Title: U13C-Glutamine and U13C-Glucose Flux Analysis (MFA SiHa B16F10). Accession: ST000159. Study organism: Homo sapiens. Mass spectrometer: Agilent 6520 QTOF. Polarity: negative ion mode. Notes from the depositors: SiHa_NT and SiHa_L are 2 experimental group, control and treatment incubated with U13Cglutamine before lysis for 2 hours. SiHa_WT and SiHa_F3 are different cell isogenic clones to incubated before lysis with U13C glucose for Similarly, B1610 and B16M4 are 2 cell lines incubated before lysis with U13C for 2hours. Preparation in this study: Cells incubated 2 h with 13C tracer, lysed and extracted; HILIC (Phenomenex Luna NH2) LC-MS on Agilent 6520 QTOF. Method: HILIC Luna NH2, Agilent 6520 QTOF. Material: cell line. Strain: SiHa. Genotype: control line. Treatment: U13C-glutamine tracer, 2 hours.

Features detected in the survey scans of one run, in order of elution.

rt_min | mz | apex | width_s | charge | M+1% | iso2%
12.45 | 162.961 | 1.2e3 | 11 | - | - | -
12.47 | 456.836 | 1.4e3 | 35 | - | - | -
12.49 | 407.009 | 9.9e2 | 14 | - | - | -
12.50 | 434.855 | 1.9e3 | 72 | - | - | -
12.50 | 440.940 | 1.4e3 | 10 | - | - | -
12.52 | 180.953 | 1.6e3 | 88 | - | - | -
12.52 | 289.068 | 1.4e3 | 18 | - | - | -
12.54 | 612.795 | 1.8e3 | 61 | - | - | -
12.54 | 287.046 | 1.4e3 | 17 | - | - | -
12.54 | 178.058 | 1.3e3 | 26 | - | - | -
12.54 | 193.057 | 1.2e3 | 20 | - | - | -
12.54 | 718.759 | 8.9e2 | 46 | - | - | -
12.55 | 362.970 | 1.5e3 | 16 | - | - | -
12.55 | 540.822 | 1.4e3 | 35 | - | - | -
12.55 | 233.048 | 1.1e3 | 42 | - | - | -
12.57 | 131.083 | 2.2e3 | 65 | - | - | -
12.57 | 277.095 | 1.2e3 | 17 | - | - | -
12.57 | 341.034 | 1.1e3 | 10 | - | - | -
12.57 | 546.831 | 1.1e3 | 40 | - | - | -
12.57 | 152.936 | 1.0e3 | 42 | - | - | -
12.59 | 193.054 | 1.6e3 | 47 | - | - | -
12.59 | 594.788 | 1.0e3 | 12 | - | - | -
12.60 | 255.106 | 2.2e3 | 50 | - | - | -
12.60 | 246.898 | 1.2e3 | 26 | - | - | -
12.60 | 216.922 | 1.1e3 | 53 | - | - | -
12.62 | 824.723 | 1.6e3 | 52 | - | - | -
12.62 | 328.893 | 1.4e3 | 77 | - | - | -
12.64 | 512.830 | 1.3e3 | 42 | 1 | 26 | -
12.65 | 368.885 | 1.4e3 | 49 | - | - | -
12.69 | 164.974 | 2.8e3 | 67 | - | - | -
12.70 | 930.689 | 1.0e3 | 42 | - | - | -
12.70 | 428.849 | 9.3e2 | 45 | - | - | -
12.72 | 506.831 | 1.9e3 | 62 | - | - | -
12.72 | 556.796 | 9.1e2 | 57 | - | - | -
12.72 | 450.832 | 9.0e2 | 33 | - | - | -
12.75 | 195.082 | 2.5e3 | 10 | - | - | -
12.75 | 440.863 | 2.4e3 | 55 | - | - | -
12.75 | 222.927 | 1.8e3 | 66 | - | - | -
12.75 | 336.904 | 1.2e3 | 25 | - | - | -
12.75 | 546.825 | 1.1e3 | 14 | - | - | -
12.75 | 407.014 | 1.1e3 | 18 | - | - | -
12.75 | 218.977 | 1.1e3 | 30 | - | - | -
12.77 | 262.929 | 1.1e3 | 12 | - | - | -
12.77 | 204.913 | 1.0e3 | 20 | - | - | -
12.79 | 304.933 | 1.3e3 | 6 | - | - | -
12.79 | 301.052 | 1.2e3 | 24 | - | - | -
12.79 | 562.801 | 1.0e3 | 46 | - | - | -
12.80 | 352.861 | 1.5e3 | 76 | - | - | -
12.80 | 350.870 | 1.3e3 | 57 | - | - | -
12.80 | 344.868 | 1.0e3 | 47 | - | - | -
12.80 | 288.895 | 9.9e2 | 53 | - | - | -
12.82 | 247.984 | 1.2e3 | 31 | - | - | -
12.84 | 358.939 | 1.5e3 | 11 | - | - | -
12.84 | 235.180 | 9.7e2 | 25 | - | - | -
12.90 | 806.988 | 1.3e3 | 74 | - | - | -
12.90 | 204.915 | 1.1e3 | 14 | - | - | -
12.90 | 465.162 | 9.2e2 | 10 | - | - | -
12.92 | 267.072 | 9.6e2 | 17 | - | - | -
12.94 | 176.928 | 1.6e3 | 58 | - | - | -
12.94 | 244.907 | 1.1e3 | 27 | - | - | -
12.95 | 283.264 | 1.6e3 | 121 | - | - | -
12.95 | 201.027 | 1.3e3 | 9 | - | - | -
12.95 | 178.058 | 1.1e3 | 25 | - | - | -
12.97 | 406.158 | 1.2e3 | 61 | - | - | -
12.97 | 286.898 | 1.2e3 | 40 | - | - | -
13.00 | 540.817 | 9.5e2 | 22 | - | - | -
13.00 | 275.107 | 9.4e2 | 14 | - | - | -
13.04 | 230.927 | 2.1e3 | 33 | - | - | -
13.04 | 201.024 | 1.3e3 | 38 | - | - | -
13.05 | 230.925 | 2.1e3 | 10 | - | - | -
13.05 | 271.099 | 1.7e3 | 47 | - | - | -
13.07 | 158.951 | 1.5e3 | 47 | - | - | -
13.07 | 233.047 | 1.4e3 | 27 | - | - | -
13.09 | 164.970 | 2.7e3 | 27 | - | - | -
13.09 | 392.934 | 1.1e3 | 16 | - | - | -
13.10 | 255.021 | 9.5e2 | 17 | - | - | -
13.12 | 258.986 | 1.5e3 | 19 | - | - | -
13.12 | 204.913 | 1.3e3 | 21 | - | - | -
13.12 | 192.072 | 1.1e3 | 9 | - | - | -
13.12 | 246.898 | 1.0e3 | 21 | - | - | -
13.12 | 238.955 | 9.7e2 | 18 | - | - | -
13.13 | 247.042 | 1.9e3 | 11 | - | - | -
13.13 | 180.949 | 1.1e3 | 6 | - | - | -
13.13 | 253.021 | 1.1e3 | 35 | - | - | -
13.15 | 301.052 | 1.1e3 | 15 | - | - | -
13.17 | 232.925 | 3.1e3 | 57 | - | - | -
13.17 | 124.963 | 1.6e3 | 28 | - | - | -
13.19 | 174.956 | 1.8e3 | 48 | - | - | -
13.19 | 162.960 | 1.7e3 | 43 | - | - | -
13.19 | 233.049 | 1.2e3 | 11 | - | - | -
13.20 | 230.929 | 2.3e3 | 7 | - | - | -
13.20 | 255.029 | 1.1e3 | 7 | - | - | -
13.20 | 456.834 | 1.1e3 | 25 | - | - | -
13.22 | 192.069 | 1.7e3 | 26 | - | - | -
13.22 | 235.180 | 1.3e3 | 19 | - | - | -
13.22 | 202.053 | 9.1e2 | 46 | - | - | -
13.23 | 263.006 | 1.2e3 | 7 | - | - | -
13.23 | 331.266 | 1.1e3 | 17 | - | - | -
13.25 | 331.269 | 1.1e3 | 23 | - | - | -
13.25 | 275.105 | 1.1e3 | 23 | - | - | -
13.25 | 286.904 | 1.1e3 | 23 | - | - | -
13.25 | 244.908 | 1.1e3 | 24 | - | - | -
13.25 | 232.064 | 9.9e2 | 23 | - | - | -
13.25 | 261.125 | 9.0e2 | 16 | - | - | -
13.27 | 138.944 | 2.4e3 | 61 | - | - | -
13.27 | 201.025 | 1.2e3 | 24 | - | - | -
13.29 | 880.024 | 1.1e3 | 27 | - | - | -
13.29 | 198.911 | 1.0e3 | 24 | - | - | -
13.30 | 98.952 | 2.4e3 | 73 | - | - | -
13.30 | 355.041 | 1.0e3 | 14 | - | - | -
13.32 | 134.973 | 2.3e3 | 55 | - | - | -
13.33 | 369.953 | 1.5e3 | 11 | - | - | -
13.33 | 174.058 | 1.2e3 | 89 | - | - | -
13.35 | 471.906 | 1.1e3 | 9 | - | - | -
13.38 | 365.941 | 2.1e3 | 11 | - | - | -
13.38 | 409.948 | 9.7e2 | 9 | - | - | -
13.38 | 155.949 | 9.0e2 | 9 | - | - | -
13.40 | 198.018 | 2.5e3 | 14 | - | - | -
13.40 | 263.991 | 2.5e3 | 15 | - | - | -
13.40 | 299.971 | 2.2e3 | 12 | - | - | -
13.40 | 271.983 | 1.3e3 | 16 | - | - | -
13.42 | 213.037 | 3.1e3 | 6 | - | - | -
13.42 | 379.957 | 1.4e3 | 17 | - | - | -
13.42 | 277.002 | 1.2e3 | 6 | - | - | -
13.42 | 456.010 | 1.1e3 | 13 | - | - | -
13.42 | 424.965 | 1.1e3 | 13 | - | - | -
13.42 | 177.983 | 1.1e3 | 6 | - | - | -
13.42 | 193.056 | 9.0e2 | 19 | - | - | -
13.43 | 384.973 | 1.4e3 | 10 | - | - | -
13.43 | 317.062 | 1.1e3 | 8 | - | - | -
13.43 | 440.991 | 9.3e2 | 11 | - | - | -
13.43 | 218.045 | 9.1e2 | 10 | - | - | -
13.45 | 276.001 | 1.3e3 | 13 | - | - | -
13.45 | 196.006 | 1.0e3 | 16 | - | - | -
13.47 | 156.020 | 2.7e3 | 20 | - | - | -
13.47 | 331.017 | 2.6e3 | 8 | - | - | -
13.47 | 390.042 | 1.4e3 | 8 | - | - | -
13.47 | 118.034 | 1.2e3 | 8 | - | - | -
13.48 | 289.059 | 2.1e3 | 17 | - | - | -
13.48 | 255.233 | 1.6e3 | 51 | - | - | -
13.48 | 339.045 | 1.3e3 | 6 | - | - | -
13.48 | 390.038 | 1.2e3 | 16 | - | - | -
13.48 | 806.994 | 1.2e3 | 8 | - | - | -
13.48 | 71.016 | 1.0e3 | 21 | - | - | -
13.48 | 446.082 | 9.1e2 | 12 | - | - | -
13.50 | 349.043 | 3.0e3 | 20 | - | - | -
13.50 | 236.016 | 2.7e3 | 18 | - | - | -
13.50 | 309.033 | 2.5e3 | 15 | - | - | -
13.50 | 290.059 | 2.0e3 | 19 | - | - | -
13.50 | 311.036 | 9.8e2 | 8 | - | - | -
13.50 | 314.040 | 9.2e2 | 10 | - | - | -
13.52 | 331.014 | 2.5e3 | 14 | - | - | -
13.52 | 505.067 | 1.5e3 | 14 | - | - | -
13.52 | 509.078 | 1.3e3 | 15 | - | - | -
13.52 | 211.030 | 1.3e3 | 12 | - | - | -
13.52 | 177.037 | 1.2e3 | 8 | - | - | -
13.53 | 524.096 | 1.8e3 | 20 | - | - | -
13.53 | 331.069 | 1.6e3 | 18 | - | - | -
13.53 | 214.034 | 1.3e3 | 20 | - | - | -
13.53 | 294.075 | 1.2e3 | 15 | - | - | -
13.53 | 102.059 | 1.1e3 | 8 | - | - | -
13.55 | 88.042 | 2.1e3 | 19 | - | - | -
13.55 | 541.066 | 1.4e3 | 8 | - | - | -
13.55 | 487.097 | 1.0e3 | 9 | - | - | -
13.55 | 545.072 | 9.8e2 | 9 | - | - | -
13.55 | 483.082 | 9.5e2 | 15 | - | - | -
13.55 | 508.075 | 9.1e2 | 10 | - | - | -
13.57 | 353.054 | 1.2e3 | 12 | - | - | -
13.57 | 504.064 | 1.1e3 | 16 | - | - | -
13.57 | 74.025 | 9.7e2 | 17 | - | - | -
13.57 | 531.071 | 9.3e2 | 5 | - | - | -
13.57 | 465.124 | 9.1e2 | 10 | - | - | -
13.58 | 255.047 | 3.0e3 | 30 | - | - | -
13.58 | 114.020 | 1.9e3 | 19 | - | - | -
13.58 | 91.052 | 1.6e3 | 17 | - | - | -
13.58 | 338.062 | 1.1e3 | 5 | - | - | -
13.58 | 550.089 | 9.0e2 | 6 | - | - | -
13.60 | 519.083 | 2.7e3 | 19 | 1 | 27 | -
13.60 | 326.059 | 2.6e3 | 17 | - | - | -
13.60 | 309.091 | 2.6e3 | 18 | - | - | -
13.60 | 514.071 | 1.4e3 | 11 | - | - | -
13.60 | 118.033 | 1.3e3 | 14 | - | - | -
13.60 | 502.112 | 1.2e3 | 10 | - | - | -
13.60 | 501.110 | 1.2e3 | 14 | - | - | -
13.60 | 240.032 | 1.1e3 | 9 | - | - | -
13.60 | 546.078 | 1.0e3 | 18 | - | - | -
13.62 | 343.083 | 2.5e3 | 18 | - | - | -
13.62 | 348.042 | 1.6e3 | 22 | - | - | -
13.62 | 215.037 | 1.1e3 | 13 | - | - | -
13.62 | 517.075 | 1.0e3 | 16 | - | - | -
13.62 | 211.033 | 9.1e2 | 8 | - | - | -
13.62 | 710.100 | 9.0e2 | 18 | - | - | -
13.63 | 250.031 | 2.4e3 | 24 | - | - | -
13.63 | 523.094 | 2.0e3 | 17 | - | - | -
13.63 | 497.099 | 1.8e3 | 18 | 1 | 30 | 39
13.63 | 528.099 | 1.8e3 | 17 | - | - | -
13.63 | 102.057 | 1.5e3 | 23 | - | - | -
13.63 | 129.041 | 1.5e3 | 8 | - | - | -
13.63 | 285.999 | 1.4e3 | 20 | - | - | -
13.63 | 715.113 | 1.1e3 | 19 | - | - | -
13.63 | 545.080 | 1.0e3 | 17 | - | - | -
13.65 | 307.086 | 2.3e3 | 19 | - | - | -
13.65 | 341.079 | 1.5e3 | 12 | - | - | -
13.65 | 518.080 | 1.4e3 | 9 | - | - | -
13.65 | 360.050 | 1.3e3 | 12 | - | - | -
13.65 | 277.006 | 1.1e3 | 9 | - | - | -
13.65 | 150.934 | 1.0e3 | 32 | - | - | -
13.67 | 362.056 | 2.6e3 | 22 | - | - | -
13.67 | 324.111 | 1.9e3 | 18 | - | - | -
13.67 | 536.098 | 1.8e3 | 18 | 1 | 38 | -
13.67 | 363.064 | 1.3e3 | 19 | - | - | -
13.67 | 516.128 | 1.0e3 | 12 | - | - | -
13.67 | 558.093 | 9.1e2 | 10 | - | - | -
13.68 | 319.096 | 2.3e3 | 16 | - | - | -
13.68 | 555.078 | 2.2e3 | 16 | - | - | -
13.68 | 344.087 | 1.7e3 | 12 | - | - | -
13.68 | 265.150 | 1.6e3 | 17 | - | - | -
13.68 | 152.062 | 1.3e3 | 24 | - | - | -
13.68 | 531.082 | 9.7e2 | 8 | - | - | -
13.68 | 734.147 | 9.5e2 | 12 | - | - | -
13.70 | 543.128 | 2.0e3 | 15 | - | - | -
13.70 | 228.048 | 1.9e3 | 24 | - | - | -
13.70 | 172.042 | 1.9e3 | 27 | - | - | -
13.70 | 153.067 | 1.8e3 | 21 | - | - | -
13.70 | 565.112 | 9.5e2 | 17 | - | - | -
13.72 | 233.065 | 2.7e3 | 16 | - | - | -
13.72 | 106.070 | 1.6e3 | 19 | - | - | -
13.72 | 341.084 | 1.3e3 | 10 | - | - | -
13.72 | 511.108 | 1.0e3 | 16 | - | - | -
13.72 | 391.290 | 9.6e2 | 16 | - | - | -
13.73 | 209.021 | 1.1e3 | 21 | - | - | -
13.73 | 368.072 | 9.1e2 | 18 | - | - | -
13.75 | 560.096 | 2.9e3 | 16 | 1 | 20 | -
13.75 | 170.034 | 2.1e3 | 27 | - | - | -
13.75 | 705.996 | 1.5e3 | 27 | - | - | -
13.75 | 399.039 | 1.1e3 | 26 | - | - | -
13.77 | 346.092 | 1.2e3 | 22 | - | - | -
13.77 | 729.130 | 1.0e3 | 17 | - | - | -
13.78 | 313.986 | 2.2e3 | 40 | - | - | -
13.78 | 391.282 | 1.1e3 | 42 | 1 | 40 | -
13.80 | 404.054 | 2.0e3 | 27 | - | - | -
13.80 | 409.070 | 1.5e3 | 19 | - | - | -
13.80 | 255.232 | 1.3e3 | 5 | - | - | -
13.80 | 211.028 | 1.3e3 | 20 | - | - | -
13.80 | 130.086 | 1.0e3 | 11 | - | - | -
13.80 | 475.042 | 9.7e2 | 17 | - | - | -
13.80 | 189.016 | 9.0e2 | 20 | - | - | -
13.82 | 233.061 | 2.1e3 | 6 | - | - | -
13.83 | 379.954 | 1.4e3 | 21 | - | - | -
13.83 | 211.077 | 1.0e3 | 16 | - | - | -
13.83 | 171.138 | 9.9e2 | 75 | - | - | -
13.87 | 164.974 | 1.4e3 | 16 | - | - | -
13.88 | 384.975 | 1.5e3 | 17 | - | - | -
13.90 | 319.002 | 2.4e3 | 18 | - | - | -
13.90 | 254.959 | 1.3e3 | 55 | - | - | -
13.90 | 247.048 | 1.2e3 | 6 | - | - | -
13.90 | 253.028 | 1.0e3 | 6 | - | - | -
13.92 | 208.065 | 1.4e3 | 7 | - | - | -
13.92 | 249.032 | 1.2e3 | 10 | - | - | -
13.92 | 259.975 | 9.1e2 | 15 | - | - | -
13.92 | 831.138 | 8.9e2 | 16 | - | - | -
13.93 | 433.293 | 1.2e3 | 9 | - | - | -
13.95 | 836.153 | 1.0e3 | 14 | - | - | -
13.97 | 728.046 | 1.0e3 | 10 | - | - | -
13.97 | 274.046 | 8.9e2 | 7 | - | - | -
13.98 | 154.057 | 1.1e3 | 16 | - | - | -
14.00 | 684.083 | 2.5e3 | 20 | 1 | 30 | -
14.00 | 173.103 | 2.3e3 | 23 | - | - | -
14.00 | 255.232 | 1.5e3 | 61 | - | - | -
14.00 | 400.868 | 9.1e2 | 7 | - | - | -
14.02 | 215.033 | 1.7e3 | 87 | - | - | -
14.02 | 247.045 | 1.6e3 | 7 | - | - | -
14.02 | 706.037 | 1.5e3 | 10 | - | - | -
14.02 | 313.984 | 1.4e3 | 6 | - | - | -
14.02 | 584.015 | 1.1e3 | 9 | - | - | -
14.02 | 204.969 | 9.2e2 | 6 | - | - | -
14.03 | 198.964 | 2.0e3 | 17 | - | - | -
14.03 | 285.099 | 1.3e3 | 30 | - | - | -
14.03 | 202.053 | 1.0e3 | 6 | - | - | -
14.05 | 724.075 | 1.5e3 | 21 | - | - | -
14.05 | 271.099 | 1.4e3 | 127 | - | - | -
14.05 | 192.068 | 1.2e3 | 42 | - | - | -
14.05 | 230.928 | 1.1e3 | 25 | - | - | -
14.05 | 193.054 | 1.1e3 | 29 | - | - | -
14.07 | 164.969 | 1.5e3 | 10 | - | - | -
14.07 | 285.047 | 1.2e3 | 36 | - | - | -
14.07 | 162.960 | 1.1e3 | 44 | - | - | -
14.07 | 154.060 | 1.1e3 | 8 | - | - | -
14.07 | 261.126 | 1.0e3 | 72 | - | - | -
14.08 | 243.042 | 2.5e3 | 21 | - | - | -
14.08 | 331.267 | 1.2e3 | 62 | - | - | -
14.08 | 806.988 | 1.2e3 | 35 | - | - | -
14.08 | 880.024 | 1.0e3 | 38 | - | - | -
14.10 | 134.973 | 2.2e3 | 46 | - | - | -
14.10 | 174.059 | 1.9e3 | 80 | - | - | -
14.10 | 334.895 | 1.5e3 | 30 | - | - | -
14.10 | 441.133 | 1.4e3 | 60 | - | - | -
14.10 | 304.064 | 9.9e2 | 25 | - | - | -
14.10 | 251.064 | 9.5e2 | 32 | - | - | -
14.12 | 406.155 | 9.7e2 | 14 | - | - | -
14.13 | 185.091 | 1.8e3 | 38 | - | - | -
14.13 | 176.930 | 1.1e3 | 59 | - | - | -
14.15 | 345.096 | 9.3e2 | 8 | - | - | -
14.17 | 247.047 | 2.0e3 | 16 | - | - | -
14.17 | 253.021 | 1.3e3 | 12 | - | - | -
14.18 | 405.158 | 2.7e3 | 34 | 1 | 30 | -
14.20 | 253.023 | 1.4e3 | 21 | - | - | -
14.20 | 274.052 | 1.2e3 | 33 | - | - | -
14.22 | 233.048 | 2.0e3 | 22 | - | - | -
14.22 | 138.943 | 1.7e3 | 49 | - | - | -
14.22 | 432.263 | 1.4e3 | 76 | - | - | -
14.22 | 177.036 | 1.3e3 | 13 | - | - | -
14.23 | 400.866 | 9.7e2 | 15 | - | - | -
14.25 | 416.268 | 1.6e3 | 77 | - | - | -
14.27 | 473.286 | 1.5e3 | 75 | - | - | -
14.27 | 198.960 | 1.3e3 | 14 | - | - | -
14.27 | 258.920 | 9.6e2 | 25 | - | - | -
14.28 | 285.101 | 1.4e3 | 7 | - | - | -
14.28 | 146.099 | 1.2e3 | 7 | - | - | -
14.28 | 230.925 | 9.4e2 | 12 | - | - | -
14.30 | 177.039 | 1.5e3 | 10 | - | - | -
14.30 | 325.020 | 1.0e3 | 13 | - | - | -
14.30 | 263.006 | 9.6e2 | 35 | - | - | -
14.32 | 167.080 | 1.6e3 | 43 | - | - | -
14.32 | 164.967 | 1.4e3 | 17 | - | - | -
14.33 | 150.077 | 1.2e3 | 19 | - | - | -
14.33 | 202.053 | 1.1e3 | 23 | - | - | -
14.33 | 956.981 | 1.0e3 | 27 | - | - | -
14.33 | 581.354 | 9.1e2 | 7 | - | - | -
14.35 | 194.939 | 2.8e3 | 98 | - | - | -
14.35 | 124.963 | 1.6e3 | 46 | - | - | -
14.35 | 318.148 | 1.1e3 | 43 | - | - | -
14.35 | 459.298 | 9.7e2 | 12 | - | - | -
14.35 | 193.056 | 9.7e2 | 4 | - | - | -
14.35 | 216.921 | 9.1e2 | 32 | - | - | -
14.38 | 235.181 | 1.3e3 | 62 | - | - | -
14.38 | 204.913 | 1.2e3 | 40 | - | - | -
14.38 | 254.956 | 1.1e3 | 8 | - | - | -
14.38 | 232.060 | 1.1e3 | 7 | - | - | -
14.40 | 275.106 | 1.4e3 | 38 | - | - | -
14.40 | 152.931 | 1.3e3 | 129 | - | - | -
14.40 | 249.037 | 1.2e3 | 8 | - | - | -
14.43 | 253.022 | 1.7e3 | 25 | - | - | -
14.45 | 233.045 | 2.1e3 | 10 | - | - | -
14.45 | 234.923 | 1.2e3 | 27 | - | - | -
14.45 | 196.995 | 1.1e3 | 23 | - | - | -
14.45 | 232.064 | 1.1e3 | 30 | - | - | -
14.47 | 286.909 | 9.5e2 | 42 | - | - | -
14.53 | 433.293 | 1.9e3 | 84 | - | - | -
14.53 | 233.924 | 1.0e3 | 36 | - | - | -
14.53 | 291.098 | 9.2e2 | 8 | - | - | -
14.55 | 447.275 | 1.4e3 | 132 | - | - | -
14.57 | 345.092 | 9.7e2 | 18 | - | - | -
14.58 | 475.299 | 1.0e3 | 55 | - | - | -
14.62 | 174.956 | 2.5e3 | 40 | - | - | -
14.62 | 297.107 | 1.2e3 | 16 | - | - | -
14.62 | 178.976 | 1.1e3 | 11 | - | - | -
14.62 | 435.276 | 1.0e3 | 24 | - | - | -
14.62 | 406.160 | 9.0e2 | 18 | - | - | -
14.67 | 196.928 | 1.6e3 | 31 | - | - | -
14.68 | 247.047 | 2.0e3 | 24 | - | - | -
14.68 | 358.114 | 1.1e3 | 5 | - | - | -
14.68 | 306.069 | 1.1e3 | 12 | - | - | -
14.68 | 470.257 | 9.0e2 | 6 | - | - | -
14.70 | 176.983 | 2.3e3 | 15 | - | - | -
14.70 | 150.078 | 2.0e3 | 33 | - | - | -
14.70 | 356.024 | 1.6e3 | 23 | - | - | -
14.70 | 319.072 | 1.4e3 | 7 | - | - | -
14.70 | 256.898 | 1.2e3 | 7 | - | - | -
14.70 | 390.250 | 1.0e3 | 53 | - | - | -
14.70 | 208.068 | 9.9e2 | 9 | - | - | -
14.73 | 154.062 | 1.5e3 | 18 | - | - | -
14.73 | 328.165 | 1.4e3 | 17 | - | - | -
14.73 | 880.022 | 1.2e3 | 65 | - | - | -
14.73 | 211.077 | 1.1e3 | 27 | - | - | -
14.73 | 279.048 | 1.1e3 | 7 | - | - | -
14.75 | 136.043 | 2.4e3 | 24 | - | - | -
14.75 | 561.069 | 1.1e3 | 19 | - | - | -
14.75 | 331.111 | 1.0e3 | 13 | - | - | -
14.75 | 218.911 | 9.3e2 | 27 | - | - | -
14.77 | 483.094 | 3.1e3 | 17 | 1 | 20 | -
14.77 | 258.918 | 1.4e3 | 21 | - | - | -
14.77 | 150.934 | 1.4e3 | 57 | - | - | -
14.77 | 443.120 | 9.8e2 | 21 | - | - | -
14.77 | 358.013 | 9.2e2 | 17 | - | - | -
14.78 | 243.082 | 2.7e3 | 21 | - | - | -
14.78 | 280.038 | 2.4e3 | 19 | - | - | -
14.78 | 118.953 | 2.0e3 | 26 | - | - | -
14.78 | 449.109 | 1.8e3 | 18 | 1 | 23 | -
14.78 | 242.945 | 1.3e3 | 16 | - | - | -
14.78 | 135.037 | 9.1e2 | 25 | - | - | -
14.80 | 461.112 | 3.0e3 | 17 | 1 | 25 | -
14.80 | 123.994 | 2.9e3 | 24 | - | - | -
14.80 | 521.079 | 1.9e3 | 19 | - | - | -
14.80 | 214.937 | 1.1e3 | 15 | - | - | -
14.80 | 644.178 | 1.0e3 | 15 | - | - | -
14.82 | 253.019 | 1.1e3 | 8 | - | - | -
14.83 | 358.111 | 1.6e3 | 17 | - | - | -
14.83 | 177.037 | 1.2e3 | 10 | - | - | -
14.83 | 548.194 | 1.2e3 | 14 | - | - | -
